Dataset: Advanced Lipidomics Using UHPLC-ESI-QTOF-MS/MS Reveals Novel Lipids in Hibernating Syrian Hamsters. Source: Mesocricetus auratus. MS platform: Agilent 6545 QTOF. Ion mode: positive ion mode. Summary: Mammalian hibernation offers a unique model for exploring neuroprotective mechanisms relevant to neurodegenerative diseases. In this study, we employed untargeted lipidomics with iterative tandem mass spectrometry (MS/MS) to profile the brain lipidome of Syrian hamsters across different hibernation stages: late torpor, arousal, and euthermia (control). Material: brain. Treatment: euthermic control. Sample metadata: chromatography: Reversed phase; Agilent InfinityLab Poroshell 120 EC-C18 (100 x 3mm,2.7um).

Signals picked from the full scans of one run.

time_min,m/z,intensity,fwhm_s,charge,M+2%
12.87,172.097,7.1e2,82,-,-
12.87,586.459,6.7e2,12,-,-
12.87,498.400,5.9e2,33,-,-
12.87,361.365,5.3e2,5,-,-
12.89,131.162,1.3e3,253,-,-
12.89,443.346,8.3e2,16,-,-
12.89,738.662,7.9e2,6,-,-
12.89,742.992,7.2e2,29,-,-
12.89,251.184,6.2e2,10,-,-
12.90,893.792,1.9e3,26,1,-
12.90,655.634,1.3e3,5,-,-
12.90,847.662,8.5e2,15,1,-
12.90,906.733,8.5e2,4,-,-
12.90,503.007,7.7e2,23,-,-
12.90,320.293,6.0e2,15,-,-
12.90,689.522,5.7e2,10,-,-
12.90,623.012,5.5e2,14,-,-
12.92,1332.431,1.7e3,4,1,81
12.92,842.708,1.5e3,12,1,-
12.92,1331.430,1.3e3,4,-,-
12.92,1292.402,9.3e2,4,-,-
12.92,764.677,8.8e2,12,1,-
12.92,345.232,8.1e2,80,-,-
12.92,108.081,7.1e2,7,-,-
12.92,283.012,6.3e2,7,-,-
12.94,805.703,2.3e3,9,1,-
12.94,493.421,8.9e2,24,-,-
12.94,1054.819,7.9e2,5,-,-
12.94,177.014,6.2e2,13,-,-
12.94,337.179,6.2e2,24,-,-
12.94,154.141,6.1e2,5,-,-
12.94,818.590,5.8e2,18,-,-
12.94,866.982,5.4e2,15,-,-
12.95,767.689,1.4e3,26,-,-
12.95,393.297,9.4e2,107,-,-
12.95,909.751,8.5e2,14,-,-
12.95,148.097,7.2e2,4,-,-
12.95,858.733,6.1e2,13,-,-
12.95,273.184,5.6e2,16,-,-
12.97,738.744,2.3e3,8,1,-
12.97,962.910,1.5e3,9,1,-
12.97,196.181,1.3e3,383,-,-
12.97,909.816,6.6e2,14,-,-
12.97,613.477,5.6e2,14,-,-
12.97,923.766,5.6e2,6,-,-
12.97,416.372,5.3e2,12,-,-
12.99,782.770,2.0e3,6,1,-
12.99,831.717,1.5e3,14,1,-
12.99,724.721,1.4e3,8,1,-
12.99,746.699,8.4e2,9,-,-
12.99,681.681,7.9e2,10,-,-
12.99,790.692,7.6e2,7,-,-
12.99,752.676,7.4e2,14,-,-
12.99,851.775,7.0e2,14,-,-
12.99,298.346,6.1e2,28,-,-
13.00,1424.388,4.1e3,4,-,-
13.00,898.753,3.2e3,15,1,-
13.00,726.660,8.4e2,19,1,-
13.00,750.743,8.3e2,11,-,-
13.00,333.299,6.2e2,23,-,-
13.02,603.534,1.7e3,5,-,-
13.02,876.859,1.3e3,8,1,-
13.02,768.694,1.0e3,27,-,-
13.02,1481.025,9.6e2,4,-,-
13.02,711.658,6.4e2,4,-,-
13.02,103.956,5.9e2,21,-,-
13.04,907.807,1.9e3,31,1,36
13.04,516.420,8.1e2,327,-,-
13.04,621.620,7.2e2,25,-,-
13.04,150.127,6.4e2,21,-,-
13.04,935.775,6.2e2,7,-,-
13.04,427.388,5.8e2,19,-,-
13.04,381.340,5.4e2,17,-,-
13.04,300.289,5.3e2,6,-,-
13.05,157.140,1.4e3,361,-,-
13.05,1406.449,1.2e3,4,1,101
13.05,670.628,6.8e2,8,-,-
13.05,262.981,6.6e2,37,-,-
13.07,856.723,1.3e3,16,1,-
13.07,778.691,1.2e3,13,-,-
13.07,1041.828,1.1e3,10,1,-
13.07,367.033,7.9e2,32,-,-
13.07,877.653,7.2e2,14,-,-
13.07,964.919,6.3e2,9,-,-
13.07,481.025,5.9e2,11,-,-
13.07,177.014,5.3e2,7,-,-
13.09,819.718,2.5e3,12,1,-
13.09,732.547,9.6e2,356,-,-
13.09,132.139,8.1e2,22,-,-
13.09,361.223,6.3e2,24,-,-
13.09,329.019,6.2e2,28,-,-
13.09,838.757,5.7e2,9,-,-
13.09,783.645,5.3e2,9,-,-
13.10,681.652,9.3e2,36,1,-
13.10,465.389,8.6e2,7,-,-
13.10,279.159,7.0e2,84,-,-
13.12,679.671,2.9e3,22,1,-
13.12,154.142,7.4e2,7,-,-
13.14,117.147,7.9e2,54,-,-
13.14,804.706,6.9e2,10,-,-
13.14,449.035,6.1e2,30,-,-
13.15,1499.407,4.3e3,4,1,96
13.15,1498.407,2.8e3,4,-,-
13.15,845.733,1.7e3,12,1,-
13.15,752.760,1.2e3,6,1,-
13.15,224.213,7.3e2,22,-,-
13.15,921.824,7.0e2,16,-,-
13.15,550.628,6.9e2,39,-,-
13.15,989.813,6.0e2,7,-,-
13.17,796.785,1.1e3,9,-,-
13.17,761.602,9.7e2,11,-,-
13.17,148.097,7.3e2,20,-,-
13.17,142.159,7.1e2,16,-,-
13.17,192.138,7.0e2,9,-,-
13.17,443.012,6.9e2,13,-,-
13.17,457.288,5.7e2,8,-,-
13.17,181.170,5.3e2,10,-,-
13.19,740.676,2.7e3,8,1,-
13.19,101.107,2.6e3,386,-,-
13.19,100.112,1.4e3,357,-,-
13.19,745.631,1.4e3,8,1,-
13.19,1481.466,1.0e3,4,-,-
13.19,764.760,1.0e3,13,1,-
13.19,133.086,8.1e2,15,-,-
13.20,228.196,6.3e2,28,-,-
13.20,553.530,5.7e2,6,-,-
13.20,703.539,5.6e2,45,-,-
13.20,477.030,5.3e2,23,-,-
13.22,807.719,4.3e3,13,1,-
13.22,766.692,1.6e3,14,-,-
13.22,635.634,8.1e2,17,-,-
13.22,493.419,7.4e2,5,-,-
13.22,787.621,6.7e2,8,-,-
13.22,879.808,6.7e2,19,-,-
13.24,870.739,1.9e3,18,1,38
13.24,875.694,1.2e3,13,1,-
13.24,891.668,1.0e3,16,1,-
13.24,771.647,8.5e2,16,-,-
13.24,882.978,6.4e2,26,-,-
13.24,1112.904,5.6e2,7,-,-
13.25,693.686,4.0e3,21,1,-
13.25,357.147,1.5e3,355,-,-
13.25,365.105,6.1e2,47,-,-
13.27,877.845,1.9e3,8,1,-
13.27,797.662,1.3e3,12,1,-
13.27,813.636,8.8e2,11,-,-
13.27,1086.887,6.5e2,10,1,-
13.27,379.282,6.1e2,9,-,-
13.29,792.708,2.6e3,9,1,-
13.29,935.838,1.0e3,27,1,-
13.29,697.653,6.2e2,64,-,-
13.30,925.780,4.8e3,15,1,21
13.30,169.170,1.5e3,376,-,-
13.30,823.679,6.4e2,11,-,-
13.30,356.333,5.9e2,8,-,-
13.30,374.328,5.9e2,33,-,-
13.30,790.588,5.7e2,39,-,-
13.30,776.573,5.6e2,6,-,-
13.30,454.373,5.5e2,9,-,-
13.30,586.465,5.3e2,13,-,-
13.32,1613.452,4.7e3,5,-,-
13.32,859.749,4.2e3,12,1,-
13.32,1573.426,2.6e3,5,1,95
13.32,937.796,2.5e3,8,1,-
13.32,695.671,1.6e3,21,-,-
13.32,818.723,1.5e3,13,-,-
13.32,884.753,1.0e3,18,-,-
13.32,108.081,7.7e2,11,-,-
13.32,333.299,6.5e2,21,-,-
13.32,101.060,6.2e2,20,-,-
13.32,964.923,5.5e2,12,-,-
13.32,383.027,5.4e2,9,-,-
13.34,465.387,8.5e2,12,-,-
13.34,896.770,8.3e2,6,1,-
13.34,461.286,8.1e2,325,-,-
13.34,905.685,7.7e2,16,-,-
13.34,889.710,6.4e2,16,-,-
13.35,754.691,2.6e3,14,1,-
13.35,766.775,2.3e3,10,1,-
13.35,810.801,1.7e3,10,1,-
13.35,775.622,8.0e2,16,-,-
13.35,1032.836,6.4e2,7,1,-
13.35,760.651,5.6e2,10,-,-
13.37,795.718,4.9e3,15,1,19
13.37,749.641,9.3e2,4,-,-
13.37,151.122,6.4e2,8,-,-
13.37,839.653,6.3e2,8,-,-
13.37,521.336,6.3e2,45,-,-
13.37,355.033,6.1e2,12,-,-
13.37,256.300,5.8e2,18,-,-
13.39,128.126,1.4e3,15,-,-
13.39,1005.951,1.1e3,20,1,-
13.39,531.407,8.2e2,345,-,-
13.39,283.012,6.6e2,22,-,-
13.39,181.170,5.9e2,9,-,-
13.39,168.151,5.7e2,13,-,-
13.39,528.437,5.5e2,10,-,-
13.39,320.294,5.5e2,23,-,-
13.40,904.890,2.2e3,6,1,-
13.40,885.763,1.6e3,16,1,-
13.40,311.007,1.3e3,248,-,-
13.40,110.084,1.1e3,34,-,-
13.40,785.663,9.9e2,11,1,-
13.40,801.636,9.1e2,11,-,-
13.40,496.983,5.7e2,28,-,-
13.42,780.708,2.0e3,15,-,-
13.42,270.000,8.6e2,40,-,-
13.42,880.799,8.4e2,13,-,-
13.42,949.856,5.9e2,19,-,-
13.44,131.006,2.3e3,345,-,-
13.44,991.827,1.1e3,13,1,-
13.44,300.289,6.0e2,27,-,-
13.44,950.883,5.4e2,11,-,-
13.45,806.722,2.6e3,11,-,-
13.45,276.144,2.2e3,389,-,-
13.45,707.702,1.8e3,18,1,-
13.45,827.652,1.0e3,14,-,-
13.45,811.679,9.8e2,16,1,-
13.47,226.990,1.3e3,124,-,-
13.49,388.254,3.1e3,429,-,-
13.49,741.653,1.6e3,9,1,-
13.49,903.726,1.1e3,16,1,-
13.49,358.368,6.3e2,13,-,-
13.49,837.692,6.1e2,8,-,-
13.49,351.194,5.9e2,11,-,-
13.49,864.848,5.6e2,7,-,-
13.50,1687.471,2.7e3,5,1,-
13.50,234.185,1.2e3,98,-,-
13.50,1647.444,1.2e3,4,1,100
13.50,832.738,1.1e3,14,-,-
13.50,919.702,8.8e2,22,-,-
13.50,215.983,7.5e2,31,-,-
13.52,873.766,2.9e3,16,1,-
13.52,899.778,1.4e3,22,-,-
13.52,267.017,1.1e3,332,-,-
13.52,509.020,9.5e2,321,-,-
13.52,116.107,7.7e2,46,-,-
13.52,154.141,7.1e2,38,-,-
13.52,228.196,7.1e2,13,-,-
13.52,129.107,6.9e2,7,-,-
13.52,240.154,6.3e2,25,-,-
13.52,453.165,5.7e2,38,-,-
13.54,339.001,1.3e3,346,-,-
13.54,120.984,5.3e2,9,-,-
13.55,780.791,1.3e3,11,1,-
13.55,212.201,8.4e2,331,-,-
13.55,371.228,6.5e2,19,-,-
13.57,773.661,2.5e3,8,1,-
13.57,789.636,2.1e3,11,1,-
13.57,824.816,1.1e3,10,-,-
13.57,608.385,1.0e3,352,-,-
13.57,709.684,1.0e3,22,-,-
13.57,177.014,5.8e2,25,-,-
13.57,142.158,5.4e2,18,-,-
13.59,792.790,9.5e2,12,-,-
13.59,337.179,6.7e2,56,-,-
13.60,721.718,2.1e3,22,1,-
13.60,215.983,5.7e2,8,-,-
13.62,794.723,4.0e3,11,-,-
13.62,815.652,1.4e3,10,1,-
13.62,381.341,6.3e2,35,-,-
13.62,132.139,6.2e2,29,-,-
13.62,122.097,5.6e2,37,-,-
13.62,379.280,5.4e2,6,-,-
13.62,620.956,5.4e2,7,-,-
13.64,429.374,2.1e3,9,-,-
13.64,799.678,1.5e3,12,1,-
13.64,965.799,1.2e3,8,1,-
13.64,188.965,8.1e2,311,-,-
13.64,119.089,7.8e2,96,-,-
13.64,466.369,6.7e2,107,-,-
13.64,383.028,5.9e2,20,-,-
13.64,949.886,5.7e2,26,-,-
13.64,457.411,5.6e2,12,-,-
13.65,913.796,3.3e3,12,1,-
13.65,825.694,2.1e3,12,1,-
13.65,898.775,1.7e3,22,-,-
13.65,660.990,1.1e3,333,-,-
13.65,872.770,8.9e2,11,-,-
13.65,900.782,7.2e2,15,-,-
13.65,283.012,6.9e2,61,-,-
13.67,820.738,4.1e3,12,-,-
13.67,905.876,3.2e3,10,1,20
13.67,953.813,1.7e3,23,1,-
13.67,963.812,8.6e2,4,-,-
13.67,903.739,8.0e2,9,1,-
13.67,847.821,7.6e2,8,-,-
13.67,699.640,6.6e2,6,-,-
13.67,101.060,5.9e2,11,-,-
13.67,329.018,5.8e2,22,-,-
13.69,841.668,1.7e3,12,1,-
13.69,878.862,6.7e2,7,-,-
13.69,306.306,6.3e2,10,-,-
13.70,846.754,1.8e3,13,-,-
13.70,851.709,9.6e2,12,1,-
13.70,867.683,8.4e2,11,1,-
13.70,465.331,7.0e2,35,-,-
13.70,430.293,6.2e2,16,-,-
13.70,184.134,5.6e2,9,-,-
13.70,436.385,5.5e2,13,-,-
13.72,624.620,5.5e2,13,-,-
13.74,878.823,8.8e2,11,-,-
13.74,963.870,8.2e2,46,-,-
13.74,297.986,7.2e2,50,-,-
13.74,167.964,7.1e2,15,-,-
13.74,318.279,7.0e2,37,-,-
13.74,103.956,6.2e2,8,-,-
13.74,136.112,5.4e2,8,-,-
13.74,549.973,5.4e2,11,-,-
13.74,908.864,5.4e2,18,-,-
13.75,327.381,1.2e3,351,-,-
13.75,270.000,6.7e2,22,-,-
13.77,794.806,1.7e3,11,1,-
13.77,723.699,1.6e3,17,1,-
13.77,838.832,8.3e2,12,-,-
13.77,484.385,7.1e2,23,-,-
13.77,898.973,6.0e2,5,-,-
13.77,267.053,5.4e2,17,-,-
13.79,803.652,2.4e3,12,1,-
13.79,371.163,1.7e3,348,-,-
13.79,227.001,9.6e2,5,-,-
13.79,736.743,7.4e2,14,-,-
13.79,673.026,6.0e2,50,-,-
13.79,440.357,5.9e2,15,-,-
13.79,1019.966,5.9e2,12,-,-
13.80,787.678,2.8e3,12,1,-
13.80,465.388,8.3e2,11,-,-
13.80,1113.953,8.0e2,5,1,-
13.80,866.983,7.7e2,288,-,-
13.80,338.255,7.6e2,84,-,-
13.80,298.962,5.9e2,9,-,-
13.80,157.975,5.7e2,5,-,-
13.82,768.718,7.1e2,4,-,-
13.82,251.186,5.6e2,9,-,-
13.84,932.920,1.4e3,10,1,-
13.84,829.668,1.2e3,16,1,-
13.84,908.828,9.7e2,10,1,-
13.84,767.724,7.4e2,5,-,-
13.84,496.984,6.7e2,45,-,-
13.84,215.983,6.2e2,8,-,-
13.85,808.738,3.4e3,13,-,-
13.85,436.999,1.6e3,344,-,-
13.85,813.693,1.4e3,17,1,-
13.85,855.683,1.1e3,16,1,-
13.85,469.317,5.8e2,7,-,-
13.85,1020.968,5.5e2,5,-,-
13.87,834.754,2.6e3,12,-,-
13.87,839.709,1.4e3,14,1,-
13.87,931.756,7.6e2,9,1,-
13.87,268.300,7.3e2,64,-,-
13.87,298.346,6.8e2,41,-,-
13.87,162.113,6.0e2,21,-,-
13.87,165.139,5.8e2,17,-,-
13.87,270.967,5.7e2,12,-,-
13.89,737.714,1.1e3,30,-,-
13.89,927.808,1.0e3,18,-,-
13.89,926.800,1.0e3,14,-,-
13.89,860.769,7.8e2,14,-,-
13.89,108.081,6.9e2,70,-,-
13.89,184.134,5.5e2,13,-,-
13.89,361.223,5.4e2,21,-,-
13.90,901.797,2.8e3,18,1,-
13.90,528.437,6.8e2,10,-,-
13.90,181.170,6.6e2,24,-,-
13.90,177.013,6.2e2,12,-,-
13.90,485.439,6.2e2,11,-,-
13.90,122.096,6.2e2,6,-,-
13.90,271.001,6.0e2,6,-,-
13.90,101.060,5.3e2,30,-,-
13.90,980.931,5.3e2,5,-,-
13.92,735.733,1.0e3,21,-,-
13.92,892.876,8.4e2,10,1,-
13.92,936.901,6.9e2,19,-,-
13.92,123.091,5.7e2,23,-,-
13.92,604.978,5.5e2,7,-,-
13.94,110.084,8.5e2,13,-,-
13.94,964.873,6.8e2,29,-,-
13.94,142.158,6.0e2,15,-,-
13.94,344.297,5.4e2,9,-,-
13.95,243.978,9.9e2,131,-,-
13.95,271.973,9.7e2,154,-,-
13.95,928.812,6.0e2,11,-,-
13.97,882.567,7.6e2,315,-,-
13.97,477.311,7.3e2,288,-,-
13.97,148.097,6.2e2,9,-,-
13.97,170.998,5.3e2,17,-,-
13.97,383.028,5.3e2,13,-,-
13.99,338.255,7.1e2,66,-,-
13.99,991.903,6.9e2,8,-,-
13.99,355.032,5.9e2,5,-,-
13.99,371.228,5.6e2,21,-,-
14.00,354.996,7.5e2,151,-,-
14.00,550.628,6.5e2,253,-,-
14.00,333.300,6.1e2,117,-,-
14.00,829.005,5.3e2,10,-,-
14.02,808.822,8.5e2,9,-,-
14.04,801.694,4.5e3,9,1,17
14.04,817.667,4.4e3,9,1,22
14.04,435.379,1.6e3,405,-,-
14.05,735.547,1.0e3,4,-,-
